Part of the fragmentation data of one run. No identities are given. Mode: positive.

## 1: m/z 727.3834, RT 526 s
669.3556 100
671.3934 21
427.2465 7
670.7220 4
660.8533 4
691.2438 3
637.7097 3
710.3041 3
709.6900 3
695.2300 2
708.9697 2
529.0232 2
683.6248 2
629.4752 2
615.3825 1
653.3203 1
642.0294 1
692.5452 1
471.5642 1
427.9368 1

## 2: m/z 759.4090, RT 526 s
401.2085 100
245.0936 19
701.3579 15
241.0618 9
227.0665 6
189.0316 4
691.3134 4
301.1553 4
575.3984 3
575.3447 3
371.1954 3
184.0738 3
576.4017 2
656.1453 2
586.3292 2
722.4333 2
368.4553 2
641.6960 2
595.1865 2
542.2685 2
309.0392 2
193.8707 2

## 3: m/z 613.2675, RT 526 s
313.1199 100
557.2069 82
613.2691 36
369.1827 28
283.1095 13
501.1441 9
245.0939 9
181.0261 7
227.0470 5
189.0312 5
558.2081 3
327.1359 3
297.1253 3
257.0573 2
239.0468 2
314.1240 2
383.1984 2
175.0155 2
241.0625 2
353.1876 2

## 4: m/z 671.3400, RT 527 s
615.2753 100
370.1857 91
614.2720 84
369.1823 62
671.3383 56
558.2096 50
559.2119 46
371.1882 44
181.0260 25
314.1234 25
313.1198 24
557.2071 12
283.1092 11
315.1255 10
613.2672 10
284.1126 9
245.0934 9
182.0294 6
246.0967 4
189.0310 4
502.1464 4
227.0468 4

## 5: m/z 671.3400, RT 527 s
614.3504 100
615.1935 63
613.5661 18
558.2341 7
370.2177 6
369.2248 5
559.2075 4
557.2356 2
371.1892 2

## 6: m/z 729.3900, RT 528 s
670.4396 100
669.3765 42
614.3589 10
671.3955 6
613.3953 5
267.0650 3
693.4232 3
699.8480 3
686.3493 2
672.3094 2
710.6182 2
711.6102 2
661.5446 2
687.5313 2
680.2305 2
692.4763 2
501.1274 1
696.5469 1
655.5003 1
683.8145 1

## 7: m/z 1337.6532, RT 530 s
669.2869 100
613.2103 40
557.1429 11
369.1910 3
313.0411 2

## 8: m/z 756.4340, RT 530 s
669.2794 100
613.0989 18
713.5729 12
670.3332 10
688.6936 6
184.0366 5
700.4089 4
747.9038 4
697.7028 4
456.2580 3
717.4893 3
737.6790 3
756.4435 2
695.4695 2
591.3774 2
698.3552 2
418.4139 2
693.2332 2
707.7607 2
668.2906 2
712.2901 2
694.4767 2

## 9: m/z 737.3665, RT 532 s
613.2678 100
369.1821 58
669.3305 58
557.2052 48
313.1197 20
737.3588 7
283.1095 7
720.2545 6
181.0263 5
245.0931 4
353.1871 2
339.1706 2
501.1443 2
695.2578 2
361.1505 2
383.1943 2
461.4550 1
599.6534 1
631.6132 1
532.3162 1
155.8496 1

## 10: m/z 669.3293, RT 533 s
369.1824 100
613.2685 94
557.2065 55
669.3312 40
313.1198 32
181.0260 19
283.1092 13
245.0937 8
501.1435 5
383.1980 4
227.0470 3
189.0311 3
339.1721 3
353.1878 3
297.1251 2
257.0570 2
327.1362 2
241.0628 1
295.1090 1
231.0771 1
175.0158 1

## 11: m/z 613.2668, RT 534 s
313.1194 100
557.2059 80
613.2682 35
369.1821 28
283.1089 13
245.0935 9
501.1433 9
181.0258 7
227.0467 5
189.0308 5
327.1352 3
297.1248 3
257.0569 3
239.0464 2
241.0623 2
383.1978 2
175.0151 2
353.1873 1

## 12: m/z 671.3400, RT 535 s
615.2751 100
370.1855 76
614.2719 63
369.1823 56
671.3380 55
559.2118 45
558.2095 42
371.1880 41
181.0259 22
314.1233 21
313.1197 21
315.1256 9
283.1092 9
557.2079 8
284.1125 8
245.0936 8
613.2673 7
182.0294 5
246.0969 4
285.1150 3
189.0309 3
183.0302 3

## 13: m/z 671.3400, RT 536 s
615.2332 100
614.3476 90
613.3145 11
559.1904 6
558.2208 6
370.1672 6
369.1509 4
371.1915 3
615.8724 3
671.3482 1
557.1871 1

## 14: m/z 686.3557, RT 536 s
669.4941 100
668.8489 12
627.5997 2
571.4561 2
631.0242 2
602.1830 2
680.2424 1
347.1399 1
586.7685 1
656.4894 1
626.2885 1
640.2834 1

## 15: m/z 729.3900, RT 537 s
670.3391 100
669.2974 71
671.3939 17
614.2181 15
613.4465 8
711.4620 4
644.7049 3
672.2639 2
673.4230 2
640.9986 2
710.2083 2
429.2748 2
183.9909 2
712.9498 2
609.4136 2
643.3320 2
491.4146 1
692.3298 1
657.4952 1
457.3618 1
696.5453 1
685.5076 1

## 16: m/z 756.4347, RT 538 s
669.3021 100
713.5534 12
613.1485 12
738.5478 8
698.2803 8
697.3542 8
538.3068 7
707.3091 7
670.5677 6
695.8217 6
691.4064 5
723.8403 5
671.4343 5
739.4822 4
708.3099 3
726.3529 3
724.5293 3
683.3893 3
359.1440 2
653.1047 2
689.8197 2
696.7036 2

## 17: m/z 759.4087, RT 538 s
401.2083 100
227.0680 35
575.3496 24
701.3566 17
245.0930 16
241.0623 9
363.1725 8
691.3115 8
127.0147 6
189.0307 5
301.1544 4
416.1721 4
419.2315 3
441.2778 3
184.0721 3
111.8722 2
213.0027 2
364.7830 2
636.7558 2
380.3557 2
351.8004 2

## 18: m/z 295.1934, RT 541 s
277.1862 100
263.2311 42
245.2650 27
278.2355 23
207.0945 17
249.1842 13
225.0882 12
235.0783 11
151.1588 8
161.0980 7
239.1974 7
259.1587 7
137.1237 5
197.1763 5
155.1899 5
205.1887 5
251.2301 5
171.2216 5
133.1441 4
253.2482 4
267.3031 4
209.0045 4

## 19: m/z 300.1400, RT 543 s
283.2406 100
282.2779 13
258.1589 5
240.1632 3
263.9787 3
177.1031 2
236.1915 2
242.0627 2
281.1906 1
137.1057 1

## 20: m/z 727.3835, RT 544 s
669.3564 100
667.5102 11
709.5544 9
691.2833 6
668.5693 6
573.5325 3
698.6538 2
695.3349 2
642.2001 2
544.5416 2
710.5320 2
651.8801 2
703.4951 1
693.5132 1
471.3928 1
582.2831 1
623.4675 1
481.4645 1
522.1744 1

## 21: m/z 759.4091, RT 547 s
401.2083 100
245.0936 21
701.3575 13
241.0623 10
416.1748 10
184.0732 6
189.0310 4
371.1981 4
301.1558 2
459.2103 2
419.1764 2
283.2633 2
297.1274 1
101.0596 1
281.0519 1
345.1452 1
504.9787 1
645.3064 1
152.0777 1
150.9613 1
656.1489 1
737.1268 1

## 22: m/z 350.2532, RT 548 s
171.1198 100
143.0886 16
115.0936 16
350.2541 9
218.1569 7
133.1042 6
117.0729 4
135.0836 4
144.1202 2
115.0575 1

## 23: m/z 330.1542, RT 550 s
186.1290 100
270.0089 81
313.3173 71
312.2614 69
207.1667 38
257.9839 29
268.2644 26
145.1679 26
311.2275 23
238.2501 23
272.1809 19
294.1936 17
295.1068 11
227.1968 11
215.1407 10
172.1343 10
255.2354 10
270.9275 8
214.1609 8
287.0410 6
155.1008 6
245.0434 6

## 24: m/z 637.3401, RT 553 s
353.1879 100
581.2820 97
637.3419 97
525.2205 26
165.0312 15
297.1253 12
582.2859 8
241.0626 8
354.1906 5
229.0990 3
393.0866 3
525.1514 2
239.0835 2
469.1566 2
526.2227 2
337.0239 1

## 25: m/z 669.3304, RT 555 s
195.0417 100
557.2065 55
613.2685 54
369.2140 29
385.2137 20
669.3286 15
363.1721 15
245.0938 10
229.0988 9
165.0311 7
313.1199 6
307.1095 5
501.1439 5
181.0261 4
189.0312 3
419.2346 2
283.1094 2
283.1455 2
299.1406 2
173.0362 2
112.9997 2
239.0834 1

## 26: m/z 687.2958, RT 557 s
631.2350 100
575.1725 82
387.1488 70
331.0863 25
687.2976 23
198.9923 21
519.1102 16
239.0469 3
147.1170 2
275.0236 2
245.0940 2
189.1639 1

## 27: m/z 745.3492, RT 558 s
184.0732 100
185.0768 13
631.2295 3
641.1691 3
360.0417 2
461.1580 2
609.3974 2
355.3798 2
253.8594 2
206.7780 2
679.2701 2
585.7123 2
319.6578 2
361.1333 2

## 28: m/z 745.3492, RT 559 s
702.4452 100
701.4221 41
727.4924 30
728.4554 21
685.2457 9
687.4428 8
689.3315 8
686.4111 7
726.3580 6
660.3066 4
707.1347 2
709.0469 2
184.0549 2
730.8686 2
707.9772 2
353.3394 1
710.8526 1
640.4077 1
713.4554 1
220.9388 1
678.2114 1
677.0144 1

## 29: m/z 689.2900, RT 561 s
633.2334 100
577.1708 75
389.1460 59
689.2959 25
632.2377 25
333.0831 21
576.1750 18
200.9889 16
521.1071 15
388.1519 15
387.1484 10
198.9922 7
575.1733 5
331.0857 5
332.0894 5
520.1130 4
239.0471 3
631.2318 3
147.1168 2
245.0937 2
199.9958 2
277.0205 1

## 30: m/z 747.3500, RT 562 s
687.4008 100
688.4003 81
730.3902 73
704.5353 66
729.6010 66
711.4769 37
703.5081 33
689.4984 27
738.3749 27
690.1669 19
547.4203 19
669.5847 19
680.1289 17
662.2974 16
651.3791 16
550.2526 16
717.0265 15
203.0627 15
728.6748 15
645.2092 14
524.1042 12
580.3548 12

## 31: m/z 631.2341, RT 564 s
575.1721 100
331.0860 92
631.2346 27
387.1485 26
519.1097 26
198.9921 13
239.0468 5
275.0236 4
189.0310 2
245.0936 2
463.0467 1
147.1167 1

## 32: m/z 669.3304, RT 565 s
195.0416 100
613.2681 62
557.2061 56
369.1836 32
669.3298 22
363.1716 14
313.1197 10
385.2133 7
165.0310 7
181.0258 6
245.0934 6
501.1433 5
307.1088 5
283.1089 4
229.0987 4
419.2345 2
189.0311 2
112.9995 1
339.1716 1

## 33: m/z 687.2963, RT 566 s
631.2344 100
575.1719 81
387.1484 67
331.0860 25
687.2969 23
198.9921 22
519.1095 16
239.0463 3
147.1169 2
275.0233 2
245.0938 2
189.1638 1

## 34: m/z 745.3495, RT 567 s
727.5551 100
685.3834 97
728.7100 62
687.3418 60
702.6816 38
726.5295 31
661.0113 28
686.4645 24
701.6851 24
561.5101 20
737.0320 19
722.4265 18
393.0484 17
619.1215 12
654.6444 12
513.3182 11
511.5380 11
503.2842 11
413.1277 10
624.5309 10
682.4605 9
709.2921 9

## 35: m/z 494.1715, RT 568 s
477.3218 100
439.1006 33
445.0911 28
476.3854 17
475.4651 11
435.6670 8
450.4405 6
283.2443 6
285.2946 5
436.5286 5
482.6616 5
433.6909 4
434.5332 4
295.0928 4
409.2298 4
391.4062 3
462.3552 3
195.1597 3
478.3175 3
437.2110 3
458.3952 3
457.2975 3

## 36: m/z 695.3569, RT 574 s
184.0732 100
185.0766 16
637.3058 15
457.1928 8
124.9998 3
383.1675 1
621.3821 1
676.3691 1
672.8450 1
134.8809 1

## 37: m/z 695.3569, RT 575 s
184.0147 100
637.4352 30
677.4514 17
635.3068 10
457.1663 9
185.1756 9
659.2263 7
610.3192 7
621.2645 6
636.2932 5
665.2615 5
676.6266 4
657.4125 4
678.3481 3
365.2451 3
663.5740 3
577.6132 2
424.3837 2
649.3610 2
687.1180 2
651.2103 2
574.1333 2

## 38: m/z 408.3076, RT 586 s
250.1778 100
267.1758 92
266.1725 90
248.1617 44
249.1653 37
268.1784 18
164.1051 13
178.1207 13
221.1747 12
150.0889 12
390.2973 12
206.1504 10
192.1349 8
94.0259 7
136.0739 7
108.0425 4
122.0576 4
386.7096 4
184.0704 4
227.7604 3
323.9142 3
363.7854 3

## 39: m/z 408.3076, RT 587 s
250.1673 100
221.1634 90
266.1792 82
362.3085 61
249.1640 31
222.1609 23
406.2751 22
220.1646 18
248.1490 12
334.3060 8
267.1367 7
294.1748 6
390.2702 4
391.2700 3
268.1721 2
191.9849 2
206.1822 1
295.1522 1
348.3784 1
350.2167 1
389.4512 1

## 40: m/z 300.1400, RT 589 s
255.2667 100
283.2851 83
258.1912 7
264.2993 5
259.0295 4
239.2119 4
240.2538 3
90.1194 3
272.2881 3
200.1772 3
199.0252 2
280.8503 2
204.0754 2
254.1307 2
240.9251 2
133.9536 2
137.1689 2
235.2198 1
168.1763 1
229.0974 1
145.0439 1
256.2532 1

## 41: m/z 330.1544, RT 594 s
312.2440 100
186.1197 91
270.2382 82
313.1392 48
311.1067 47
268.3212 46
207.2131 26
145.0880 23
255.2201 19
258.1558 15
187.0815 14
238.2777 14
301.2016 12
251.8986 11
237.0208 10
284.2617 10
253.1149 9
241.0626 9
294.1056 8
198.9756 8
215.0473 8
288.2462 8

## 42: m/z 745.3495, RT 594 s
631.2346 100
687.2961 73
387.1485 34
575.1700 33
632.2391 14
688.3016 10
133.0858 10
741.2737 6
218.9498 5
452.3560 5
393.8108 5
272.7176 5
545.1108 5
192.8546 4
342.8871 4
190.9166 4
339.0342 4
265.7874 4
132.9015 4

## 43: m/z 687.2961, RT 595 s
631.2352 100
575.1727 81
387.1488 74
331.0864 27
198.9923 24
687.2979 23
632.2393 20
519.1102 16
576.1758 14
388.1521 9
239.0469 3
332.0899 3
147.1169 2
245.0939 2
275.0237 2
520.1130 2
189.1641 1

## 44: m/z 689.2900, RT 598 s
633.2333 100
577.1707 75
389.1460 59
689.2958 24
632.2379 23
333.0830 19
576.1753 18
200.9889 17
388.1519 14
521.1076 13
387.1486 10
198.9921 7
575.1729 5
331.0858 5
332.0892 4
520.1131 3
239.0464 3
631.2321 2
147.1167 2
245.0937 2
189.1638 2
199.9953 2

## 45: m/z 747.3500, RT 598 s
689.2735 100
688.3510 52
687.3027 20
729.4291 2

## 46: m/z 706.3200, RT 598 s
633.2336 100
577.1708 58
689.2913 45
389.1452 41
184.0734 34
521.0999 13
134.0469 7
499.4536 6
688.6880 6
238.0218 6
148.9946 6
689.1512 5
364.0567 5

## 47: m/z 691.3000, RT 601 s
634.2356 100
635.2386 95
578.1731 76
390.1489 61
579.1754 58
389.1459 45
691.3037 31
200.9889 29
391.1516 25
577.1708 20
333.0830 20
334.0865 19
522.1104 15
633.2321 13
523.1132 9
335.0885 7
201.9925 7
521.1078 6
388.1527 3
239.0465 2
202.9937 2
147.1169 2

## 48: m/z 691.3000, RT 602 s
634.3527 100
635.1706 41
633.5740 23
578.1764 5
579.1642 2
390.1595 2
389.1473 2
577.2173 2

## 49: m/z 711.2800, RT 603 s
710.3632 100
711.2665 91

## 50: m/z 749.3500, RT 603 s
690.2900 100
689.2950 45
691.2740 19
688.3433 3
560.3785 1
731.6216 1

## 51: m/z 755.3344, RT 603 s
631.2341 100
687.2967 52
575.1718 38
387.1483 31
331.0862 6
519.1095 5
198.9920 4
643.0924 4
369.1824 3
313.1193 2
699.1564 2
104.1066 1

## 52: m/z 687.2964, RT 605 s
631.2343 100
575.1719 79
387.1484 66
331.0859 24
687.2969 23
198.9921 20
519.1097 14
239.0466 2
275.0233 2
147.1168 2
245.0938 2
189.1635 1

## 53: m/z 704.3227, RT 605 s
631.2338 100
575.1692 52
687.2955 42
387.1492 38
331.0840 11
198.9917 11
519.1041 8
184.0725 7
138.8363 5
180.9940 5
600.9655 5
426.6746 5
640.2099 5
466.9064 4
695.0876 4
242.9153 4
265.3280 4
140.1331 4

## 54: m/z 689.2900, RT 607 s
633.2335 100
577.1707 77
389.1461 60
632.2377 25
689.2961 24
333.0830 20
576.1757 20
200.9889 17
521.1074 14
388.1519 14
387.1485 10
198.9921 8
332.0895 5
331.0861 5
575.1746 5
520.1132 3
631.2323 3
239.0464 3
245.0941 2
199.9954 2
147.1164 2
277.0217 1

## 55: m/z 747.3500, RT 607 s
689.3387 100
688.3627 40
687.4927 14
729.4501 6
730.4874 5
711.1879 3
714.5980 2
690.1207 2
184.0771 2
698.3947 2
710.2034 1
701.5430 1
469.3051 1
649.5953 1

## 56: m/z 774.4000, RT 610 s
687.3058 100
756.4761 14
757.5151 9
716.5405 9
738.3517 9
697.6194 7
689.1026 7
714.4358 6
715.6198 5
736.4576 3
642.2403 3
612.7612 2
689.9702 2
493.3105 2
742.3986 2
751.8677 2
711.3110 2
730.6174 2
671.1538 2
703.3069 2
701.2165 2
471.2755 2

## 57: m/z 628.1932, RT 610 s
133.0856 100
610.4127 73
421.4887 64
569.8058 58
610.5832 53
407.8853 53
139.0206 52
123.8553 51
161.9587 46

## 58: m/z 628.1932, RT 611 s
371.0456 100
611.4316 72
610.4781 49
222.9868 46
593.2428 44
445.1396 42
415.2737 36
355.1219 20
543.1375 19
570.1908 18
592.3393 16
609.3820 14
568.2126 12
206.9668 12
567.5681 9
383.2559 7
571.6039 7
596.3566 5
297.0592 5
225.0624 5
591.3075 5
565.2122 5

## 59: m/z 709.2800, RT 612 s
651.0461 100
691.6325 63
673.2850 52
692.5448 46
625.0677 44
648.9692 38
690.6280 38
409.2679 35
583.4135 35
652.1079 33
623.9570 25
649.7137 21
665.0824 19
184.1064 19
680.4406 18
633.1057 17
674.6595 16
471.2811 16
585.2156 14
667.3174 14
646.2964 14
628.2261 13

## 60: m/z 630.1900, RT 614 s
372.9041 100
595.0999 83
613.3073 60
223.1211 56
447.1630 51
370.9836 34
372.0356 34
244.1522 30
590.8020 27
378.2815 26
594.0001 25
598.3985 25
209.2678 24
615.8510 23
446.1320 20
572.2664 19
493.9403 19
509.3561 18
355.1726 17
573.2809 17
225.1691 16
545.0432 16

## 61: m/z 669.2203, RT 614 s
369.1824 100
613.2679 77
557.2069 52
313.1196 29
181.0256 14
283.1091 11
245.0940 6
501.1408 5
443.4078 4
543.5083 3
420.6561 3
412.1729 3
299.1381 3
315.2390 3
401.2960 3
628.6486 2
139.8809 2

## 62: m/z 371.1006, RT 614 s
266.9988 100
355.0698 98
285.0094 96
281.0508 14
149.0448 8
299.0603 5
339.0390 4
268.9778 4
311.2950 2
313.2831 2
223.0637 2
335.2656 2
310.3107 1
147.0658 1

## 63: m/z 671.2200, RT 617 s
615.2632 100
614.2043 52
613.1750 42
634.9991 22
611.2345 12
654.3796 11
539.1383 11
635.6856 11
370.1496 11
653.6244 8
587.2277 8
590.1836 8
375.0692 7
586.1385 7
559.1650 6
655.0140 6
584.8853 6
653.0217 6
232.2268 6
445.1660 5
547.3664 5
412.3919 5

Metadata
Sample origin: Homo sapiens
Mass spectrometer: LTQ Velos ETD
Clinical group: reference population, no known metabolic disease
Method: LC-MS/MS lipidomics, positive mode
Material: cerebrospinal fluid
Study: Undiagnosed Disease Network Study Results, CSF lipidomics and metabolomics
